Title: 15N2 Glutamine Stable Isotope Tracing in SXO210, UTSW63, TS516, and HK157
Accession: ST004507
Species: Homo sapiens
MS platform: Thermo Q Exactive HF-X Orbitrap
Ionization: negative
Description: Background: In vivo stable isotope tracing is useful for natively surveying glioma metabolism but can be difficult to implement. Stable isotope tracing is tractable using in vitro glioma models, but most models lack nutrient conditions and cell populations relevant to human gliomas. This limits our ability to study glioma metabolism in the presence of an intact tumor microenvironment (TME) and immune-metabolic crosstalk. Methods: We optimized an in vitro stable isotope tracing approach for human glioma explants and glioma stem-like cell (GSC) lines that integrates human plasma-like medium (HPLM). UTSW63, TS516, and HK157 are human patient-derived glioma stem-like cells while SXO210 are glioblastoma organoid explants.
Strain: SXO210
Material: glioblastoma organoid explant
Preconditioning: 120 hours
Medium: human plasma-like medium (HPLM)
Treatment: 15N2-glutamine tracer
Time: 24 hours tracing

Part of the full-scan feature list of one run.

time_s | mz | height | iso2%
183 | 155.002 | 1.2e7 | -
183 | 167.020 | 1.2e6 | -
185 | 135.945 | 2.3e7 | -
185 | 255.233 | 7.3e6 | -
186 | 270.101 | 1.5e6 | -
189 | 94.981 | 5.5e7 | -
189 | 165.019 | 2.2e7 | -
189 | 76.970 | 8.8e6 | -
189 | 242.176 | 3.7e6 | -
189 | 114.936 | 2.6e6 | -
190 | 101.061 | 4.5e6 | -
190 | 249.078 | 1.6e6 | -
190 | 255.088 | 1.4e6 | -
191 | 94.981 | 5.2e7 | -
191 | 172.958 | 3.5e6 | -
192 | 248.080 | 2.0e7 | -
195 | 76.970 | 7.9e6 | -
195 | 101.061 | 5.6e6 | -
195 | 115.040 | 3.8e6 | -
196 | 241.072 | 5.0e6 | -
196 | 131.071 | 1.9e6 | -
198 | 94.981 | 5.1e7 | -
198 | 619.289 | 1.2e6 | -
199 | 135.945 | 2.0e7 | -
202 | 166.054 | 5.3e6 | -
202 | 163.061 | 4.9e6 | -
202 | 599.320 | 2.3e6 | 7
203 | 137.940 | 7.1e6 | -
204 | 165.041 | 1.6e6 | -
205 | 111.020 | 2.1e7 | -
205 | 451.225 | 1.4e7 | 3
205 | 524.299 | 1.7e6 | -
206 | 353.049 | 1.1e7 | 4
206 | 76.970 | 7.1e6 | -
208 | 112.017 | 7.0e6 | -
211 | 111.020 | 5.9e7 | 1
212 | 76.970 | 3.4e6 | -
213 | 111.020 | 6.7e7 | -
213 | 112.017 | 8.3e6 | -
216 | 114.936 | 1.4e6 | -
218 | 94.981 | 2.2e7 | -
219 | 163.061 | 2.8e6 | -
223 | 166.054 | 4.3e6 | -
224 | 76.970 | 2.5e6 | -
228 | 94.981 | 1.4e7 | -
228 | 101.061 | 4.7e6 | -
228 | 76.970 | 2.0e6 | -
231 | 111.020 | 6.6e6 | -
234 | 165.019 | 8.4e6 | -
237 | 255.233 | 4.3e6 | -
237 | 87.045 | 1.3e6 | -
238 | 192.066 | 1.4e6 | -
242 | 121.029 | 1.1e7 | -
243 | 337.132 | 1.6e6 | 4
244 | 94.981 | 1.1e7 | -
246 | 73.029 | 1.6e6 | -
248 | 126.017 | 1.3e6 | -
252 | 190.054 | 2.0e6 | 4
255 | 133.992 | 2.0e6 | 3
256 | 101.061 | 4.3e6 | -
258 | 87.045 | 1.7e6 | -
259 | 163.061 | 1.6e6 | -
265 | 119.035 | 4.3e6 | -
268 | 94.981 | 7.0e6 | -
268 | 255.233 | 3.7e6 | -
270 | 134.047 | 3.3e6 | -
271 | 101.061 | 4.5e6 | -
273 | 101.061 | 4.5e6 | -
273 | 121.030 | 2.1e6 | -
274 | 94.981 | 6.9e6 | -
275 | 119.035 | 4.9e6 | -
275 | 101.061 | 4.5e6 | -
279 | 166.054 | 3.2e6 | -
280 | 112.052 | 4.3e6 | 1
281 | 94.981 | 6.7e6 | -
283 | 165.019 | 7.6e6 | -
285 | 119.035 | 5.0e6 | -
285 | 137.035 | 1.1e6 | -
287 | 119.035 | 6.0e6 | -
288 | 87.045 | 1.4e6 | -
288 | 243.062 | 1.4e6 | -
289 | 94.981 | 5.8e6 | -
293 | 94.981 | 6.0e6 | -
293 | 119.035 | 5.7e6 | -
293 | 279.039 | 1.2e6 | 31
294 | 243.062 | 5.1e6 | 1
297 | 135.031 | 2.3e7 | -
297 | 141.017 | 3.0e6 | -
302 | 101.061 | 4.5e6 | -
303 | 135.031 | 1.2e8 | -
303 | 165.019 | 1.0e7 | -
303 | 92.025 | 3.1e6 | -
303 | 157.013 | 1.9e6 | -
303 | 136.028 | 1.4e6 | -
304 | 293.051 | 6.1e6 | 1
304 | 309.025 | 1.9e6 | 7
305 | 135.060 | 1.3e6 | -
307 | 119.035 | 6.8e6 | -
307 | 121.030 | 2.6e6 | -
308 | 94.981 | 5.2e6 | -
310 | 119.035 | 6.9e6 | -
310 | 87.009 | 2.6e6 | -
311 | 135.031 | 5.4e7 | -
311 | 115.040 | 1.8e6 | -
312 | 101.061 | 4.6e6 | -
317 | 87.009 | 4.1e6 | -
317 | 94.981 | 4.0e6 | -
317 | 106.041 | 1.2e6 | -
318 | 166.054 | 2.7e6 | -
318 | 255.233 | 2.4e6 | -
319 | 155.002 | 3.3e6 | -
320 | 101.061 | 4.2e6 | -
320 | 94.981 | 3.9e6 | -
323 | 73.029 | 1.1e6 | -
326 | 94.981 | 4.1e6 | -
333 | 164.072 | 1.0e7 | -
333 | 166.054 | 2.3e6 | -
337 | 119.035 | 1.0e7 | -
337 | 156.991 | 2.0e6 | -
337 | 178.051 | 1.3e6 | -
338 | 101.061 | 4.0e6 | -
338 | 165.075 | 1.2e6 | -
340 | 119.035 | 9.8e6 | -
343 | 165.019 | 9.7e6 | -
344 | 130.087 | 2.3e7 | -
345 | 131.090 | 1.4e6 | -
346 | 267.073 | 3.2e7 | 1
346 | 130.087 | 2.5e7 | -
348 | 101.061 | 3.8e6 | -
348 | 166.054 | 1.1e6 | -
349 | 130.087 | 1.7e7 | -
349 | 119.035 | 1.1e7 | -
349 | 141.017 | 1.0e7 | -
349 | 218.103 | 5.9e6 | -
351 | 146.966 | 8.3e6 | -
356 | 101.061 | 3.0e6 | -
360 | 146.966 | 1.6e7 | -
360 | 130.087 | 6.8e6 | -
360 | 101.061 | 2.9e6 | -
361 | 119.035 | 1.1e7 | -
362 | 101.061 | 3.3e6 | -
367 | 101.061 | 2.8e6 | -
367 | 89.024 | 1.1e6 | -
369 | 141.017 | 1.3e7 | -
369 | 119.035 | 1.1e7 | -
369 | 89.024 | 8.8e6 | -
369 | 165.019 | 4.4e6 | -
369 | 156.991 | 3.6e6 | -
369 | 217.003 | 2.1e6 | -
370 | 203.082 | 2.2e6 | -
372 | 89.024 | 3.3e7 | -
372 | 186.045 | 2.8e6 | -
375 | 89.024 | 2.1e8 | -
375 | 187.042 | 1.1e8 | 1
375 | 186.045 | 2.6e7 | 25
375 | 171.027 | 1.3e6 | -
375 | 221.012 | 1.1e6 | -
376 | 89.024 | 2.2e8 | 1
376 | 115.021 | 1.8e6 | -
378 | 89.024 | 4.0e8 | -
378 | 187.048 | 1.2e6 | -
380 | 89.024 | 2.6e8 | 1
383 | 151.026 | 8.0e6 | -
383 | 87.009 | 1.4e6 | -
384 | 89.024 | 1.6e8 | -
384 | 106.041 | 1.6e6 | -
387 | 89.024 | 8.6e7 | -
387 | 151.026 | 1.7e7 | 1
391 | 121.030 | 1.8e6 | -
395 | 89.024 | 4.5e7 | -
395 | 217.003 | 2.7e6 | -
396 | 165.019 | 1.3e7 | -
396 | 116.035 | 4.8e6 | -
396 | 114.056 | 4.5e6 | -
396 | 121.029 | 3.4e6 | -
397 | 89.024 | 3.8e7 | -
400 | 121.030 | 1.8e6 | -
401 | 89.024 | 3.1e7 | -
401 | 116.072 | 6.4e6 | -
402 | 141.017 | 1.4e7 | -
402 | 119.035 | 1.2e7 | -
402 | 217.003 | 3.7e6 | -
403 | 128.035 | 7.5e6 | 1
404 | 89.024 | 3.5e7 | -
405 | 237.091 | 1.2e7 | 4
405 | 129.032 | 2.6e6 | -
405 | 127.001 | 2.0e6 | -
406 | 101.061 | 2.1e6 | -
406 | 116.072 | 1.8e6 | -
408 | 129.032 | 1.8e6 | -
409 | 89.024 | 2.1e7 | -
409 | 128.035 | 8.3e6 | -
409 | 156.991 | 4.1e6 | -
409 | 217.003 | 4.0e6 | -
412 | 141.017 | 1.5e7 | -
413 | 89.024 | 1.3e7 | -
413 | 119.035 | 1.2e7 | -
415 | 101.061 | 2.1e6 | -
415 | 146.082 | 1.1e6 | -
417 | 220.119 | 2.9e6 | -
417 | 146.082 | 1.3e6 | -
418 | 146.046 | 2.4e6 | -
420 | 180.066 | 6.7e6 | 1
420 | 101.061 | 1.9e6 | -
424 | 89.024 | 1.4e7 | -
424 | 101.061 | 2.3e6 | -
425 | 172.958 | 1.8e6 | -
427 | 94.980 | 1.2e6 | -
429 | 101.061 | 2.4e6 | -
431 | 89.024 | 1.5e7 | -
431 | 121.030 | 4.4e6 | -
433 | 152.996 | 1.9e6 | -
434 | 166.022 | 1.8e6 | -
435 | 101.061 | 2.7e6 | -
435 | 152.996 | 2.0e6 | -
440 | 172.958 | 6.1e6 | -
440 | 166.022 | 2.6e6 | -
442 | 119.035 | 1.0e7 | -
442 | 171.066 | 1.7e6 | -
443 | 89.025 | 8.5e6 | -
443 | 105.019 | 1.3e6 | -
447 | 168.836 | 2.1e6 | -
448 | 170.833 | 3.2e6 | 50
449 | 94.981 | 4.6e6 | -
450 | 89.024 | 8.2e6 | -
450 | 172.958 | 6.5e6 | -
450 | 101.061 | 2.9e6 | -
451 | 208.934 | 5.1e6 | -
451 | 88.040 | 1.8e6 | -
451 | 187.097 | 1.6e6 | -
452 | 210.931 | 1.9e6 | -
452 | 154.947 | 1.5e6 | -
452 | 232.924 | 1.3e6 | -
454 | 172.958 | 7.2e6 | -
454 | 94.981 | 5.2e6 | -
454 | 135.030 | 3.5e6 | -
455 | 111.020 | 6.4e6 | -
455 | 130.051 | 2.3e6 | -
456 | 88.040 | 2.8e7 | -
456 | 130.062 | 1.6e7 | -
456 | 287.052 | 9.8e6 | 2
456 | 242.080 | 8.6e6 | -
456 | 283.113 | 5.5e6 | -
457 | 121.030 | 1.4e7 | -
457 | 166.022 | 5.5e6 | -
458 | 130.062 | 2.4e7 | -
458 | 94.981 | 4.7e6 | -
459 | 88.040 | 4.8e7 | -
459 | 130.062 | 2.3e7 | -
459 | 242.080 | 1.5e7 | 1
459 | 316.116 | 1.4e7 | 2
459 | 387.165 | 5.4e6 | -
460 | 88.040 | 4.9e7 | -
460 | 118.051 | 1.5e7 | -
460 | 245.043 | 1.4e7 | 2
460 | 112.051 | 1.8e6 | -
460 | 171.006 | 1.6e6 | -
462 | 167.021 | 4.5e7 | 1
462 | 155.002 | 1.2e7 | 1
462 | 94.980 | 5.3e6 | -
463 | 335.049 | 5.5e6 | -
464 | 101.061 | 2.7e6 | -
465 | 88.040 | 3.1e7 | -
465 | 124.007 | 2.2e7 | -
465 | 168.836 | 3.2e6 | -
465 | 292.072 | 2.0e6 | 30
466 | 124.007 | 4.8e7 | -
467 | 215.033 | 6.5e6 | 32
467 | 80.965 | 2.6e6 | -
467 | 292.035 | 2.5e6 | -
467 | 80.917 | 1.6e6 | -
467 | 174.829 | 1.5e6 | -
467 | 165.014 | 1.3e6 | -
467 | 78.919 | 1.2e6 | -
468 | 124.007 | 1.7e8 | -
468 | 121.029 | 4.3e7 | -
468 | 155.002 | 9.0e6 | -
468 | 170.833 | 8.7e6 | 47
468 | 79.957 | 7.0e6 | -
468 | 271.004 | 6.2e6 | 9
468 | 286.978 | 2.0e6 | -
468 | 166.038 | 1.5e6 | -
468 | 165.059 | 1.5e6 | -
470 | 89.024 | 2.7e7 | 1
470 | 96.970 | 1.8e7 | 26
470 | 249.022 | 5.7e6 | 7
470 | 181.966 | 2.9e6 | -
471 | 124.007 | 1.8e8 | 4
471 | 89.024 | 3.2e7 | 1
471 | 208.934 | 2.1e7 | -
471 | 108.012 | 1.9e7 | -
471 | 210.931 | 8.0e6 | -
471 | 79.957 | 7.1e6 | -
471 | 92.928 | 5.1e6 | -
471 | 198.954 | 3.3e6 | -
471 | 94.925 | 3.2e6 | -
471 | 312.908 | 2.7e6 | 42
471 | 286.912 | 2.6e6 | -
471 | 252.941 | 2.3e6 | -
471 | 209.934 | 1.9e6 | 39
471 | 108.902 | 1.6e6 | -
471 | 232.924 | 1.6e6 | -
471 | 276.931 | 1.3e6 | -
471 | 336.898 | 1.2e6 | -
471 | 87.009 | 1.1e6 | -
472 | 330.918 | 4.5e6 | 47
472 | 258.921 | 4.4e6 | -
472 | 125.010 | 2.9e6 | -
472 | 290.088 | 2.6e6 | -
472 | 137.024 | 1.5e6 | -
472 | 257.924 | 1.2e6 | -
473 | 308.098 | 8.3e6 | -
473 | 326.064 | 1.4e6 | -
473 | 124.032 | 1.4e6 | -
473 | 288.120 | 1.3e6 | -
473 | 94.990 | 1.1e6 | -
474 | 130.957 | 7.6e6 | -
474 | 132.954 | 3.0e6 | -
474 | 165.058 | 2.5e6 | -
474 | 121.031 | 1.9e6 | -
474 | 337.071 | 1.1e6 | -
475 | 147.056 | 3.9e7 | -
475 | 89.025 | 2.6e7 | -
476 | 132.868 | 1.7e6 | -
476 | 183.032 | 1.5e6 | -
476 | 128.035 | 1.3e6 | -
477 | 165.019 | 2.6e8 | -
477 | 147.056 | 5.6e7 | -
477 | 89.024 | 2.2e7 | -
477 | 96.970 | 1.2e7 | -
477 | 146.059 | 4.1e6 | 60
477 | 129.045 | 2.1e6 | -
477 | 167.023 | 2.0e6 | -
479 | 323.037 | 2.1e6 | -
480 | 145.062 | 1.1e7 | 7
480 | 164.979 | 2.9e6 | -
480 | 205.014 | 1.3e6 | -
481 | 255.233 | 1.5e6 | -
482 | 155.002 | 1.3e7 | -
482 | 131.046 | 2.8e6 | -
483 | 89.024 | 1.4e7 | -
484 | 94.981 | 5.7e6 | -
485 | 165.059 | 2.8e6 | -
487 | 89.024 | 1.0e7 | -
487 | 131.046 | 9.6e6 | -
488 | 94.981 | 4.3e6 | -
489 | 74.025 | 4.2e6 | -
490 | 165.059 | 2.3e6 | -
491 | 74.025 | 6.0e6 | -
491 | 164.979 | 2.7e6 | -
492 | 172.958 | 3.7e6 | -
493 | 101.061 | 3.1e6 | -
497 | 121.029 | 6.0e7 | -
497 | 214.048 | 1.0e7 | -
497 | 104.035 | 7.4e6 | -
498 | 104.035 | 7.2e6 | -
498 | 165.058 | 2.8e6 | -
500 | 101.061 | 3.0e6 | -
500 | 165.015 | 2.0e6 | -
501 | 242.080 | 7.8e6 | -
501 | 168.043 | 5.1e6 | -
501 | 174.088 | 1.6e6 | -
501 | 78.959 | 1.5e6 | -
505 | 307.073 | 4.6e6 | 8
505 | 328.058 | 3.3e6 | -
505 | 165.058 | 2.7e6 | -
505 | 344.032 | 1.2e6 | -
506 | 306.076 | 7.4e7 | 4
506 | 102.056 | 5.4e6 | -
506 | 272.089 | 2.7e6 | -
507 | 146.046 | 1.6e8 | 1
507 | 94.981 | 3.0e6 | -
508 | 147.043 | 1.4e7 | 1
508 | 152.002 | 5.3e6 | 4
508 | 88.040 | 2.7e6 | -
509 | 128.035 | 1.1e7 | -
509 | 155.002 | 6.5e6 | -
509 | 168.028 | 2.4e6 | -
509 | 315.081 | 2.2e6 | -
509 | 165.015 | 2.1e6 | -
510 | 146.046 | 1.5e8 | -
510 | 102.056 | 1.1e7 | -
512 | 202.072 | 7.3e6 | -
513 | 101.061 | 3.0e6 | -
513 | 132.030 | 2.7e6 | -
514 | 121.029 | 5.3e7 | -
514 | 160.061 | 1.8e7 | -
515 | 119.035 | 1.1e7 | -
516 | 132.030 | 1.3e7 | 1
516 | 165.058 | 2.6e6 | -
517 | 94.981 | 3.3e6 | -
518 | 101.061 | 2.8e6 | -
521 | 121.029 | 8.2e7 | -
521 | 329.030 | 4.2e6 | -
522 | 165.022 | 2.0e6 | -
523 | 101.061 | 2.9e6 | -
525 | 188.056 | 7.9e6 | -
525 | 89.024 | 4.3e6 | -
526 | 164.979 | 3.6e6 | -
526 | 94.981 | 2.9e6 | -
